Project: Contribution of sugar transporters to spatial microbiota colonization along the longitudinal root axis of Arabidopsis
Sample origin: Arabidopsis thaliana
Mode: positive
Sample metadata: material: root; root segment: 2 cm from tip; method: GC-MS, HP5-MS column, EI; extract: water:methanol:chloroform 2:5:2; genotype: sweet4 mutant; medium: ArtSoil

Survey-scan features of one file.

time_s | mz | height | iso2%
609 | 220.0 | 1.2e3 | -
609 | 229.0 | 2.1e3 | -
610 | 114.1 | 7.1e3 | -
610 | 128.0 | 1.6e3 | -
611 | 189.0 | 1.6e3 | -
612 | 83.0 | 1.6e3 | -
612 | 373.1 | 6.3e3 | 19
612 | 61.0 | 2.1e3 | -
612 | 140.0 | 1.6e3 | -
613 | 185.1 | 1.7e3 | -
613 | 220.0 | 1.4e3 | -
613 | 117.0 | 9.8e3 | -
613 | 116.1 | 8.1e3 | -
613 | 234.1 | 2.8e3 | -
613 | 129.1 | 2.8e3 | -
613 | 245.0 | 4.4e3 | 13
613 | 118.0 | 2.2e3 | -
613 | 100.0 | 2.2e3 | -
613 | 144.0 | 2.0e3 | -
613 | 202.0 | 1.6e3 | -
613 | 159.0 | 1.3e3 | -
614 | 227.0 | 1.1e3 | -
614 | 125.0 | 1.5e3 | -
614 | 102.0 | 3.6e3 | -
615 | 218.0 | 1.4e3 | -
615 | 258.0 | 1.2e3 | -
616 | 217.0 | 1.3e3 | -
616 | 228.0 | 3.4e3 | -
617 | 248.1 | 4.2e3 | -
617 | 249.0 | 1.5e3 | -
617 | 174.1 | 3.9e3 | -
617 | 290.0 | 1.4e3 | -
619 | 113.0 | 1.4e3 | -
619 | 257.0 | 2.3e3 | -
619 | 185.1 | 2.3e3 | -
620 | 129.0 | 2.7e3 | -
622 | 182.0 | 1.3e3 | -
622 | 350.1 | 1.7e3 | -
623 | 142.0 | 1.8e3 | -
623 | 116.0 | 1.2e3 | -
623 | 129.1 | 3.4e3 | -
623 | 159.0 | 2.4e3 | -
623 | 101.0 | 1.8e3 | -
623 | 70.0 | 3.1e3 | -
623 | 185.1 | 1.4e3 | -
623 | 86.0 | 1.3e3 | -
626 | 257.0 | 4.9e3 | -
627 | 142.0 | 2.9e3 | -
628 | 258.0 | 2.3e3 | -
630 | 156.0 | 2.1e3 | -
630 | 155.0 | 1.1e3 | -
631 | 117.0 | 6.2e3 | -
631 | 129.0 | 2.2e3 | -
631 | 185.0 | 1.4e3 | -
631 | 145.0 | 1.3e3 | -
631 | 229.1 | 7.0e3 | 13
631 | 132.0 | 3.2e3 | -
631 | 201.1 | 1.3e3 | -
632 | 187.0 | 1.2e3 | -
632 | 128.0 | 1.6e3 | -
632 | 218.1 | 3.4e3 | -
632 | 66.9 | 1.6e3 | -
632 | 142.0 | 3.2e3 | -
633 | 85.1 | 1.8e3 | -
634 | 116.0 | 1.3e3 | -
634 | 102.0 | 1.2e3 | -
634 | 171.0 | 1.3e3 | -
634 | 224.1 | 8.2e3 | 8
634 | 337.1 | 2.8e3 | -
634 | 70.0 | 2.7e3 | -
634 | 82.0 | 2.0e3 | -
634 | 195.0 | 1.3e3 | -
634 | 283.1 | 5.4e3 | 11
634 | 352.1 | 1.9e3 | -
635 | 83.1 | 2.2e3 | -
635 | 129.1 | 7.1e3 | -
635 | 157.1 | 5.3e3 | -
635 | 111.0 | 2.4e3 | -
635 | 87.9 | 1.4e3 | -
636 | 252.0 | 3.2e3 | -
636 | 209.0 | 2.7e3 | -
636 | 98.0 | 1.3e3 | -
636 | 211.0 | 1.2e3 | -
637 | 174.0 | 1.4e3 | -
638 | 97.0 | 2.2e3 | -
638 | 221.0 | 1.3e3 | -
638 | 350.1 | 7.3e3 | 22
639 | 160.0 | 1.3e3 | -
640 | 142.0 | 1.3e3 | -
642 | 141.0 | 1.8e3 | -
643 | 255.1 | 6.7e3 | 20
643 | 71.0 | 3.1e3 | -
644 | 283.0 | 1.2e3 | -
646 | 66.9 | 1.6e3 | -
646 | 139.0 | 3.6e3 | -
646 | 229.1 | 2.6e3 | -
647 | 253.0 | 2.0e3 | -
647 | 210.9 | 3.6e3 | 14
647 | 136.0 | 1.5e3 | -
647 | 211.0 | 4.2e3 | -
647 | 179.0 | 3.4e3 | -
649 | 239.0 | 1.3e3 | -
649 | 142.0 | 4.3e3 | -
649 | 206.0 | 3.7e3 | -
649 | 337.1 | 1.7e3 | -
649 | 283.1 | 2.7e3 | -
649 | 352.1 | 1.5e3 | -
650 | 100.0 | 3.0e3 | -
650 | 243.0 | 1.5e3 | -
653 | 248.9 | 2.0e3 | -
653 | 505.1 | 6.5e3 | 20
653 | 325.0 | 4.2e3 | -
653 | 385.0 | 3.1e3 | -
653 | 325.9 | 1.8e3 | -
653 | 208.0 | 1.7e3 | -
653 | 284.9 | 1.4e3 | -
654 | 504.2 | 9.0e3 | -
654 | 417.0 | 7.3e3 | 12
654 | 383.0 | 3.3e3 | -
654 | 250.9 | 1.9e3 | -
654 | 271.1 | 6.4e3 | 12
654 | 199.0 | 1.6e3 | -
654 | 98.0 | 1.9e3 | -
655 | 71.0 | 4.9e3 | -
655 | 85.0 | 4.4e3 | -
655 | 89.0 | 1.6e3 | -
655 | 68.0 | 1.3e3 | -
655 | 259.0 | 1.2e3 | -
655 | 305.1 | 8.5e3 | -
655 | 129.0 | 7.0e3 | -
655 | 135.0 | 6.9e3 | -
655 | 203.0 | 6.0e3 | -
655 | 132.0 | 4.3e3 | -
655 | 115.0 | 4.3e3 | -
655 | 204.0 | 4.1e3 | -
655 | 61.0 | 3.7e3 | -
655 | 151.0 | 3.3e3 | -
655 | 99.0 | 3.3e3 | -
655 | 260.0 | 2.9e3 | -
655 | 105.0 | 2.7e3 | -
655 | 70.0 | 2.6e3 | -
655 | 223.0 | 2.1e3 | -
655 | 291.1 | 2.0e3 | -
655 | 155.0 | 1.6e3 | -
655 | 103.9 | 1.4e3 | -
655 | 231.0 | 1.3e3 | -
655 | 184.9 | 1.1e3 | -
656 | 116.0 | 6.2e3 | -
656 | 222.0 | 3.8e3 | -
656 | 205.0 | 3.1e3 | -
656 | 163.0 | 2.8e3 | -
656 | 350.1 | 2.1e3 | 15
656 | 161.0 | 1.7e3 | -
656 | 113.0 | 1.6e3 | -
656 | 299.0 | 1.2e3 | -
656 | 338.1 | 1.6e3 | -
656 | 159.0 | 1.3e3 | -
657 | 84.0 | 6.3e3 | -
657 | 157.0 | 1.6e3 | -
657 | 158.0 | 1.2e3 | -
657 | 136.9 | 1.3e3 | -
658 | 243.0 | 2.2e3 | -
658 | 209.0 | 2.0e3 | 19
658 | 244.0 | 1.2e3 | -
659 | 179.1 | 1.3e3 | -
659 | 95.0 | 1.3e3 | -
660 | 97.1 | 4.6e3 | -
660 | 99.1 | 3.3e3 | -
660 | 123.0 | 2.4e3 | -
660 | 109.0 | 1.8e3 | -
660 | 81.0 | 1.5e3 | -
661 | 200.1 | 1.4e3 | -
661 | 86.0 | 2.5e3 | -
661 | 89.0 | 1.8e3 | -
661 | 146.0 | 3.2e3 | -
661 | 88.0 | 2.8e3 | -
661 | 102.0 | 1.8e3 | -
662 | 115.0 | 7.6e3 | -
662 | 161.1 | 6.9e3 | 11
662 | 100.0 | 6.1e3 | -
662 | 128.0 | 4.5e3 | -
662 | 103.0 | 8.2e3 | -
662 | 243.1 | 7.4e3 | 15
662 | 101.0 | 6.2e3 | -
662 | 141.0 | 2.7e3 | -
662 | 145.0 | 2.0e3 | -
662 | 83.1 | 1.8e3 | -
662 | 275.1 | 1.7e3 | 21
662 | 185.0 | 1.5e3 | -
662 | 217.0 | 1.4e3 | -
662 | 201.0 | 1.3e3 | -
662 | 159.0 | 1.2e3 | -
662 | 111.0 | 3.9e3 | -
662 | 129.0 | 2.6e3 | -
662 | 172.0 | 2.1e3 | -
662 | 143.0 | 1.9e3 | -
662 | 114.0 | 1.3e3 | -
662 | 227.1 | 1.9e3 | -
663 | 221.0 | 3.0e3 | -
664 | 340.9 | 1.3e3 | -
